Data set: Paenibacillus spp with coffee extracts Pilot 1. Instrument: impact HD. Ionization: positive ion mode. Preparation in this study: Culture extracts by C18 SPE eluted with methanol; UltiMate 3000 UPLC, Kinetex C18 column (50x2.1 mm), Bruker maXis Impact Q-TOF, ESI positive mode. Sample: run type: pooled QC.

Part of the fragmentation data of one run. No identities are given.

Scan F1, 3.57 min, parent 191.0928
VS, above 50% of base peak: 138.0416
S, 20-50%: 110.0442
M, 5-20%: 70.0315	83.0271	98.9465	109.0112	111.0432	112.9635	116.9598	123.0155	130.9745	148.9881	156.0524	169.0746

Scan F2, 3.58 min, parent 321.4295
VS, above 50% of base peak: 110.0436	231.1083
S, 20-50%: 70.0322	84.0494	129.0769
M, 5-20%: 84.0140	86.0656	93.0153	98.9448	120.0534	130.0244	136.0511	152.1197	155.0674	166.0400	176.0978	183.1314	221.1221	232.1081	235.1020	249.1218	266.1149

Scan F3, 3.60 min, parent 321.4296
VS, above 50% of base peak: 110.0436	231.1078
S, 20-50%: 70.0317	84.0492	86.0651
M, 5-20%: 84.0127	111.0441	120.0527	123.0273	129.0764	130.0238	155.0650	176.0986	183.1286	185.0832	190.0777	195.0699	221.1234	235.1023	238.1523	249.1185	279.0971

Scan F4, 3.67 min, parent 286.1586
VS, above 50% of base peak: 110.0434
S, 20-50%: 156.0547	211.1017	235.1030
M, 5-20%: 70.0323	83.0289	93.0131	111.0448	112.0598	115.0600	138.0410	152.0497	162.0804	166.0403	169.0754	185.0812	207.1055	212.1033	217.0918	228.1286	231.1060	253.1155

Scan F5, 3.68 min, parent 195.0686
VS, above 50% of base peak: 138.0416
S, 20-50%: 110.0434	195.0684
M, 5-20%: 70.0318	83.0283	109.0117	123.0164	154.0499
W, below 5%: 69.0113	72.9039	81.0124	98.0302	108.0279	111.0281	111.0452	124.0862	132.9341	139.0432	141.1141	150.9452

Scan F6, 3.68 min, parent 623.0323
VS, above 50% of base peak: 540.0037	623.0311
S, 20-50%: 393.9634	475.9896	477.9847	558.0145
M, 5-20%: 287.9357	289.9315	331.9443	351.9509	413.9708	415.9659	455.9828	457.9769	541.0060
W, below 5%: 269.9245	290.9150	291.9261	329.9484	353.9473	373.9569	395.9587

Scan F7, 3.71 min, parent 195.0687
VS, above 50% of base peak: 138.0415
S, 20-50%: 110.0434	195.0684
M, 5-20%: 83.0287	123.0167
W, below 5%: 69.0106	70.0315	81.0127	82.0196	93.0167	98.0305	109.0116	111.0270	111.0482	124.0876	132.9322	139.0448	150.9451	154.0504

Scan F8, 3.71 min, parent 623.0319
VS, above 50% of base peak: 540.0035	623.0308
S, 20-50%: 393.9636	455.9816	475.9894	477.9850	558.0156
M, 5-20%: 289.9315	331.9441	351.9514	413.9699	415.9671	457.9788	541.0072
W, below 5%: 269.9225	287.9351	290.9166	329.9484	333.9400	353.9468	373.9565	395.9585

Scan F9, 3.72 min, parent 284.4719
VS, above 50% of base peak: 110.0436
S, 20-50%: 156.0545	174.9944	211.1019	235.1026
M, 5-20%: 70.0316	111.0446	138.0417	162.0813	166.0401	169.0769	185.0831	207.1062	212.1056	217.0923	228.1282	231.1083	253.1179
W, below 5%: 112.0578	115.0592	152.0481	191.1077

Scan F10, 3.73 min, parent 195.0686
VS, above 50% of base peak: 138.0416
S, 20-50%: 110.0434	195.0686
M, 5-20%: 83.0291	123.0165
W, below 5%: 69.0112	70.0312	72.0482	72.9039	81.0124	82.0201	93.0146	98.0308	109.0117	111.0279	111.0481	124.0857	132.9334	139.0441	150.9462	154.0521

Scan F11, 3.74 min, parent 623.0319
VS, above 50% of base peak: 540.0040	623.0315
S, 20-50%: 393.9636	475.9884	477.9851	558.0151
M, 5-20%: 289.9306	331.9435	351.9518	413.9703	415.9662	455.9828	457.9798	541.0070
W, below 5%: 269.9229	287.9360	290.9149	291.9262	329.9478	353.9458	373.9564	395.9592

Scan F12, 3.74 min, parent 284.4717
VS, above 50% of base peak: 110.0434	211.1012
S, 20-50%: 156.0536	174.9945	235.1041
M, 5-20%: 70.0313	95.0303	111.0449	112.0599	115.0593	138.0422	152.0481	162.0815	166.0380	169.0805	185.0832	207.1075	212.1054	217.0905	228.1284	231.1095	253.1138

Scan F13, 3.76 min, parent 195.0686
VS, above 50% of base peak: 138.0416
S, 20-50%: 110.0435	195.0686
M, 5-20%: 83.0287	109.0118	123.0163
W, below 5%: 69.0109	70.0314	81.0122	82.0205	90.9185	93.0146	98.0316	111.0292	111.0435	124.0863	132.9327	139.0442	150.9461	154.0507	169.1102

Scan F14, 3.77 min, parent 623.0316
VS, above 50% of base peak: 540.0042	623.0317
S, 20-50%: 393.9637	475.9893	477.9848	558.0147
M, 5-20%: 289.9305	331.9445	351.9502	353.9463	413.9701	415.9662	455.9823	457.9772	541.0071
W, below 5%: 125.9657	269.9225	287.9360	291.9264	311.9372	373.9562	395.9564

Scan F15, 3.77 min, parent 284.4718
VS, above 50% of base peak: 110.0435	156.0540	211.1020
S, 20-50%: 228.1303	235.1025
M, 5-20%: 70.0321	84.0494	112.0592	115.0584	129.0772	138.0413	152.0476	162.0799	166.0411	169.0768	174.9960	185.0842	207.1065	217.0912	231.1085	249.1286	253.1136

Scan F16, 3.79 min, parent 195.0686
VS, above 50% of base peak: 138.0417
S, 20-50%: 110.0434	195.0683
M, 5-20%: 83.0290	109.0119	123.0164	139.0438	154.0517
W, below 5%: 69.0105	70.0312	72.0472	72.9038	81.0126	98.0309	111.0273	111.0473	124.0185	124.0859	132.9331	150.9466	153.0432

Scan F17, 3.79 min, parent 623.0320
VS, above 50% of base peak: 540.0032	623.0305
S, 20-50%: 393.9633	475.9885	477.9853	558.0136
M, 5-20%: 269.9222	289.9317	331.9434	351.9515	413.9699	415.9659	455.9816	457.9771	541.0068
W, below 5%: 125.9658	287.9369	290.9151	291.9265	311.9364	353.9456	373.9563

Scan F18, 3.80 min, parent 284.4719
VS, above 50% of base peak: 110.0429
S, 20-50%: 156.0533	211.1008	235.1035
M, 5-20%: 70.0316	93.0145	112.0587	115.0616	129.0767	138.0410	152.0500	162.0798	166.0403	169.0757	185.0846	207.1077	212.1012	217.0931	228.1285	253.1145
W, below 5%: 84.0503	266.1552

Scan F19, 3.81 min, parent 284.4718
VS, above 50% of base peak: 110.0435
S, 20-50%: 156.0537	211.1013	235.1034
M, 5-20%: 70.0312	83.0287	84.0484	111.0446	115.0587	152.0487	162.0811	166.0395	169.0784	176.0982	185.0833	207.1059	212.1052	217.0892	228.1306	231.1070	253.1154
W, below 5%: 112.0587

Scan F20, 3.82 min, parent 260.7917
VS, above 50% of base peak: 98.9458	110.0434
S, 20-50%: 116.9595	134.9713	156.0564	235.1026
M, 5-20%: 70.0308	111.0483	112.0592	120.0533	130.9755	148.9897	152.9837	158.9744	162.0812	166.0383	176.9855	194.9984	195.0699	207.1048	215.0034	217.0932

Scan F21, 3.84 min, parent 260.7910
VS, above 50% of base peak: 98.9462	110.0436
S, 20-50%: 116.9589	134.9720	156.0552
M, 5-20%: 70.0308	93.0130	112.0583	120.0537	130.9751	148.9893	152.9838	158.9750	162.0844	167.0044	176.9874	195.0001	195.0698	207.1046	232.1039	235.1024
W, below 5%: 111.0495

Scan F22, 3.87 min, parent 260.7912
VS, above 50% of base peak: 98.9459	110.0430	116.9584
S, 20-50%: 134.9733	156.0544	235.1024
M, 5-20%: 70.0301	102.9386	111.0454	112.0585	120.0549	129.0790	130.9774	148.9869	152.9824	157.9887	158.9783	162.0814	170.9927	176.9845	194.9993	197.1090

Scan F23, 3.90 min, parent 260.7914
VS, above 50% of base peak: 98.9462	110.0433
S, 20-50%: 116.9592	156.0539
M, 5-20%: 70.0311	83.0295	95.0313	104.9651	111.0455	112.0607	120.0548	130.9753	134.9734	152.9886	157.9884	158.9741	162.0807	167.0018	176.9946	195.0014	207.1078	235.1034

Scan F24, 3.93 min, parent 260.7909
VS, above 50% of base peak: 98.9457	110.0431
S, 20-50%: 70.0314	116.9585	134.9723	156.0542
M, 5-20%: 93.0153	95.0300	111.0461	112.0594	120.0543	130.9780	136.0544	152.9858	162.0788	166.0397	176.9862	195.0005	207.1059	217.0925	235.1027	249.1361

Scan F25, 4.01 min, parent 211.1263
VS, above 50% of base peak: 70.0315	98.0304	110.0440	138.1035	154.0510
S, 20-50%: 86.0649	183.1297	211.1254
M, 5-20%: 72.0119	83.0297	84.0486	87.0709	93.0141	95.0316	114.0640	115.0626	137.0473	152.0465	153.0442	156.0554	167.0535	209.1081

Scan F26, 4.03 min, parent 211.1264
VS, above 50% of base peak: 70.0317	98.0306	110.0435	154.0507	211.1272
S, 20-50%: 93.0145	114.0645	138.1032
M, 5-20%: 72.0106	72.0464	83.0288	86.0653	95.0326	137.0461	152.0458	153.0429	155.0591	156.0547	162.0818	183.1297	194.1001	209.1071

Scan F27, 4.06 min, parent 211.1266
VS, above 50% of base peak: 70.0317	98.0309	110.0435	138.1033	154.0511
S, 20-50%: 83.0289	86.0662	183.1286	211.1269
M, 5-20%: 72.0113	80.0181	93.0146	114.0642	125.0414	127.0613	135.0678	150.9469	152.0459	153.0455	155.1308	156.0551	166.0992

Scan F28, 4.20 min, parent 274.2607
VS, above 50% of base peak: 274.2608
S, 20-50%: 256.2479
M, 5-20%: 98.9456	106.0590
W, below 5%: 70.0311	88.0450	102.0643	107.0608	110.0456	116.9565	117.0426	179.0657	191.0631	212.2163	218.0906	230.2377	257.2527

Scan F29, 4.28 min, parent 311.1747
VS, above 50% of base peak: 209.0989
S, 20-50%: 153.0321	191.0877
M, 5-20%: 98.9461	110.0416	111.0173	181.1017	192.0894	210.1032	237.0956
W, below 5%: 83.0172	84.0487	109.0350	111.0511	116.9590	125.0344	129.0773	135.0187	148.9890	163.0878	211.1057	238.0961

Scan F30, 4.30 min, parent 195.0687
VS, above 50% of base peak: 138.0416
S, 20-50%: 110.0435	195.0684
M, 5-20%: 83.0288	123.0165
W, below 5%: 69.0111	70.0307	81.0141	98.0301	109.0115	111.0275	124.0861	132.9333	139.0439	150.9454	154.0504	169.1115

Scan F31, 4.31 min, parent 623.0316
VS, above 50% of base peak: 540.0038	623.0312
S, 20-50%: 393.9628	475.9898	477.9857	558.0139
M, 5-20%: 289.9310	331.9440	351.9508	413.9703	415.9656	455.9821	457.9780	541.0066
W, below 5%: 269.9223	290.9150	291.9256	311.9365	333.9399	353.9473	373.9563	395.9596

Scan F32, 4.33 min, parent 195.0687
VS, above 50% of base peak: 138.0416
S, 20-50%: 110.0434	195.0682
M, 5-20%: 83.0290	109.0122	123.0166
W, below 5%: 69.0111	70.0312	72.0476	72.9047	81.0127	98.0304	124.0869	132.9319	139.0436	150.9469	154.0505	169.1116

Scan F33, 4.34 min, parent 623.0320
VS, above 50% of base peak: 540.0037	623.0310
S, 20-50%: 393.9636	475.9897	477.9852	558.0150
M, 5-20%: 289.9314	331.9436	351.9513	373.9573	413.9705	415.9658	455.9832	457.9781	541.0063
W, below 5%: 269.9233	287.9350	290.9148	311.9362	329.9485	353.9451	395.9601

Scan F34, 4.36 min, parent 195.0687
VS, above 50% of base peak: 138.0416
S, 20-50%: 110.0431	195.0685
M, 5-20%: 83.0282	123.0164
W, below 5%: 69.0111	70.0316	98.0305	109.0112	111.0279	124.0865	132.9341	139.0438	141.1139	150.9461	154.0505

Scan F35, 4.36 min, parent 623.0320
VS, above 50% of base peak: 540.0033	623.0311
S, 20-50%: 393.9632	455.9827	475.9905	477.9849	558.0135
M, 5-20%: 269.9238	289.9311	331.9442	351.9497	413.9711	415.9667	457.9790	541.0068
W, below 5%: 125.9648	287.9347	290.9155	329.9481	333.9394	353.9460	395.9589

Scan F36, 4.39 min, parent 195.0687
VS, above 50% of base peak: 138.0416
S, 20-50%: 110.0440	195.0685
M, 5-20%: 83.0287	123.0165
W, below 5%: 69.0104	70.0311	98.0306	109.0110	111.0274	124.0850	139.0455	150.9463	154.0498

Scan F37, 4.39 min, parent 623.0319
VS, above 50% of base peak: 540.0037	623.0318
S, 20-50%: 393.9633	475.9885	477.9847	558.0147
M, 5-20%: 289.9311	331.9445	351.9519	413.9705	415.9655	455.9825	457.9791	541.0065
W, below 5%: 269.9250	287.9346	290.9157	329.9471	353.9469	373.9556	395.9611	478.9829

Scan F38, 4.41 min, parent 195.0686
VS, above 50% of base peak: 138.0418
S, 20-50%: 110.0436	195.0682
M, 5-20%: 83.0289	123.0163
W, below 5%: 69.0117	70.0313	98.0306	109.0108	111.0282	111.0452	124.0866	132.9327	139.0452	150.9455	154.0506

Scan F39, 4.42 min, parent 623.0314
VS, above 50% of base peak: 540.0034	623.0317
S, 20-50%: 393.9633	475.9885	477.9851	558.0139
M, 5-20%: 289.9305	291.9264	331.9444	351.9503	413.9705	415.9658	455.9816	457.9787	541.0068
W, below 5%: 269.9218	287.9365	290.9152	329.9473	333.9389	353.9477	395.9581

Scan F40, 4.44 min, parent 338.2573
VS, above 50% of base peak: 338.2568
M, 5-20%: 70.0324	84.0499	98.9459	110.0442	116.9587	129.0760	130.9751	152.9819	244.1489	256.9475	274.9581	292.9719	313.0925	331.1046	336.1842
W, below 5%: 104.0247	120.0521	186.9737	231.1094	252.9587	293.1153

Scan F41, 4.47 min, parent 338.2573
VS, above 50% of base peak: 338.2564
S, 20-50%: 98.9469	110.0430	292.9726
M, 5-20%: 70.0320	84.0485	104.9620	134.9703	147.0888	155.0709	233.0882	252.9556	256.9487	257.2502	274.9629	331.1018

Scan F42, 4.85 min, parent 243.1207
VS, above 50% of base peak: 98.9463
S, 20-50%: 116.9593
M, 5-20%: 98.0311	120.0559	124.0592	134.9718	152.9844	154.0516
W, below 5%: 71.9192	117.9621	148.0678	153.0463

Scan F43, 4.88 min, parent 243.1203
VS, above 50% of base peak: 98.9463
S, 20-50%: 116.9593
M, 5-20%: 98.0324	120.0553	134.9721	152.9827	154.0511	243.1213
W, below 5%: 107.0560	118.9559	137.0025

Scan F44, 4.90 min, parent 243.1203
VS, above 50% of base peak: 98.9459
S, 20-50%: 116.9594	134.9733
M, 5-20%: 120.0538	152.9858	154.0509	243.1173
W, below 5%: 98.0297	102.9395	104.9644	124.0607	148.0628	153.0417	155.0589	157.9894

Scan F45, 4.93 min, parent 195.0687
VS, above 50% of base peak: 138.0417
S, 20-50%: 110.0438	195.0685
M, 5-20%: 83.0285	123.0161
W, below 5%: 69.0115	70.0316	72.0491	98.0307	109.0114	111.0276	111.0471	124.0210	124.0861	139.0446	154.0515	169.1131

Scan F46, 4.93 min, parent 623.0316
VS, above 50% of base peak: 540.0036	623.0310
S, 20-50%: 393.9634	475.9908	477.9852	558.0149
M, 5-20%: 289.9301	331.9438	351.9503	413.9710	415.9667	455.9826	457.9776	541.0060
W, below 5%: 125.9654	269.9238	287.9354	290.9166	329.9484	333.9404	353.9476	373.9560

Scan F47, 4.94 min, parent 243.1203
VS, above 50% of base peak: 98.9459
S, 20-50%: 116.9583	134.9711
M, 5-20%: 98.0295	120.0517	124.0609	152.9841	154.0502	157.9888
W, below 5%: 70.0313	160.9778

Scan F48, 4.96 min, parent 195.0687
VS, above 50% of base peak: 138.0417
S, 20-50%: 110.0435	195.0687
M, 5-20%: 83.0285	123.0166
W, below 5%: 69.0108	70.0320	81.0137	82.0198	98.0301	109.0126	111.0269	111.0494	132.9337	139.0460	154.0506	169.1116

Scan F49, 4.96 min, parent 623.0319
VS, above 50% of base peak: 540.0035	623.0316
S, 20-50%: 393.9637	455.9831	475.9895	477.9861	558.0139
M, 5-20%: 289.9311	331.9433	351.9511	353.9475	413.9693	415.9656	457.9788	541.0051
W, below 5%: 125.9661	269.9243	287.9354	291.9279	333.9403	395.9590	478.9809

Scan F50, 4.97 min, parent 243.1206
VS, above 50% of base peak: 98.9461
S, 20-50%: 116.9595
M, 5-20%: 120.0539	134.9717	154.0500
W, below 5%: 70.0323	102.9386	124.0591	152.9831

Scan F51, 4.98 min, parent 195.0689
VS, above 50% of base peak: 138.0415
S, 20-50%: 110.0437	195.0683
M, 5-20%: 83.0286	109.0115	123.0163	139.0451
W, below 5%: 69.0107	70.0309	82.0185	97.0112	98.0303	111.0273	111.0452	124.0866	132.9328	150.9471	153.0430	154.0500	169.1097

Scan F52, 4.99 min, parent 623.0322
VS, above 50% of base peak: 540.0045	623.0320
S, 20-50%: 393.9641	455.9826	475.9896	477.9854	558.0148
M, 5-20%: 289.9312	290.9167	331.9445	351.9528	373.9554	395.9597	413.9716	415.9665	457.9788	541.0095
W, below 5%: 125.9658	269.9232	329.9465	333.9396	478.9814

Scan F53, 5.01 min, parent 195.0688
VS, above 50% of base peak: 138.0417
S, 20-50%: 110.0437	123.0162	195.0688
M, 5-20%: 83.0288	109.0117
W, below 5%: 69.0115	70.0326	98.0307	111.0477	124.0871	139.0452	154.0492

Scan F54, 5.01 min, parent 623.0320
VS, above 50% of base peak: 540.0040	623.0317
S, 20-50%: 393.9640	455.9836	475.9904	477.9852	558.0149
M, 5-20%: 125.9658	289.9311	290.9149	329.9478	331.9433	351.9509	373.9557	413.9711	415.9665	457.9794	541.0060
W, below 5%: 269.9224	333.9405	353.9467	391.9688

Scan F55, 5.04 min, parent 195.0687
VS, above 50% of base peak: 138.0414
S, 20-50%: 110.0434	195.0678
M, 5-20%: 83.0289	123.0167
W, below 5%: 69.0112	70.0321	81.0124	98.0301	109.0116	111.0258	124.0861	132.9324	136.0277	139.0448	150.9448	154.0495

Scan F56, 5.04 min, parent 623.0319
VS, above 50% of base peak: 540.0037	623.0314
S, 20-50%: 393.9634	455.9824	475.9891	477.9858	558.0141
M, 5-20%: 289.9319	329.9474	331.9435	351.9513	353.9470	413.9702	415.9659	457.9792	541.0079
W, below 5%: 125.9653	269.9234	287.9353	291.9279	373.9564	395.9582

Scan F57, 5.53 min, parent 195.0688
VS, above 50% of base peak: 138.0415
S, 20-50%: 110.0433	195.0679
M, 5-20%: 83.0293	109.0118	123.0166
W, below 5%: 69.0106	70.0319	72.0483	98.0312	108.0268	111.0272	111.0482	124.0851	139.0458	141.1138	150.9435	154.0505	163.0391

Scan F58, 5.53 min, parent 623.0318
VS, above 50% of base peak: 540.0038	623.0309
S, 20-50%: 393.9636	475.9902	477.9857	558.0149
M, 5-20%: 289.9312	331.9440	351.9503	353.9491	373.9536	413.9711	415.9658	455.9827	457.9783	541.0086
W, below 5%: 269.9224	287.9337	291.9269	311.9357	329.9469	395.9580

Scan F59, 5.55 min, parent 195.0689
VS, above 50% of base peak: 138.0418
S, 20-50%: 110.0442	123.0170	195.0686
M, 5-20%: 83.0287
W, below 5%: 69.0112	70.0325	72.0458	81.0131	82.0221	97.0098	98.0305	109.0114	111.0291	111.0467	124.0852	132.9334	139.0423	154.0517

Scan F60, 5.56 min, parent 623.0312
VS, above 50% of base peak: 540.0035	623.0313
S, 20-50%: 393.9637	455.9823	475.9895	477.9851	558.0156
M, 5-20%: 289.9299	291.9265	331.9448	351.9513	353.9473	413.9701	415.9660	457.9795	541.0070
W, below 5%: 269.9255	287.9355	290.9152	329.9485	373.9555	395.9607
